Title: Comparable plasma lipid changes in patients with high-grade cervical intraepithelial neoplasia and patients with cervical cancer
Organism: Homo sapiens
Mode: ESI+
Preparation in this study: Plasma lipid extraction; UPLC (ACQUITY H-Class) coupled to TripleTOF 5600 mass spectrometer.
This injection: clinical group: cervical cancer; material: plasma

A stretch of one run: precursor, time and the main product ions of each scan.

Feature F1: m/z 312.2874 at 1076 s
183.132 [0.071]
245.219 [0.071]
245.223 [0.110]
263.227 [0.110]
263.234 [0.146]
263.240 [0.110]
295.247 [0.071]
295.260 [0.146]
295.264 [0.217]
295.269 [0.146]
312.286 [1.000]

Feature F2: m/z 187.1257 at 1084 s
57.076 [0.049]
88.021 [0.152]
104.989 [0.098]
128.954 [0.098]
145.091 [0.201]
145.094 [0.152]
145.098 [0.250]
187.123 [1.000]
187.129 [0.701]

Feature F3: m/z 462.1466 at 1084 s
341.002 [0.098]
341.020 [0.250]
429.088 [0.299]
429.093 [0.299]
445.112 [0.799]
445.118 [0.799]
445.130 [0.603]
445.136 [0.348]
445.142 [0.250]
462.140 [0.549]
462.147 [1.000]
462.153 [0.701]

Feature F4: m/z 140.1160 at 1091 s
54.987 [0.047]
58.065 [0.093]
58.071 [0.047]
59.061 [0.047]
82.068 [0.047]
84.050 [0.047]
96.082 [0.047]
96.999 [0.047]
98.021 [0.047]
98.973 [0.575]
98.977 [1.000]
98.980 [0.477]
99.091 [0.145]
140.114 [0.383]

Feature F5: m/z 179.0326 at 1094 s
59.059 [0.196]
59.073 [0.196]
59.896 [0.196]
62.931 [0.196]
72.043 [0.196]
72.047 [0.196]
72.057 [0.196]
91.057 [0.196]
92.060 [0.196]
98.985 [0.196]
103.962 [0.196]
117.115 [0.196]
119.043 [0.196]
120.052 [0.196]
120.985 [0.392]
179.032 [1.000]

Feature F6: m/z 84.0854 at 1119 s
84.056 [0.028]
84.078 [0.855]
84.081 [1.000]
84.086 [0.428]

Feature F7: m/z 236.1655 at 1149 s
104.070 [0.098]
113.059 [0.244]
117.092 [0.098]
159.065 [0.098]
177.060 [0.195]
194.915 [0.146]
195.120 [0.098]
218.029 [0.146]
219.047 [0.098]
219.118 [0.195]
236.162 [0.537]
236.167 [1.000]
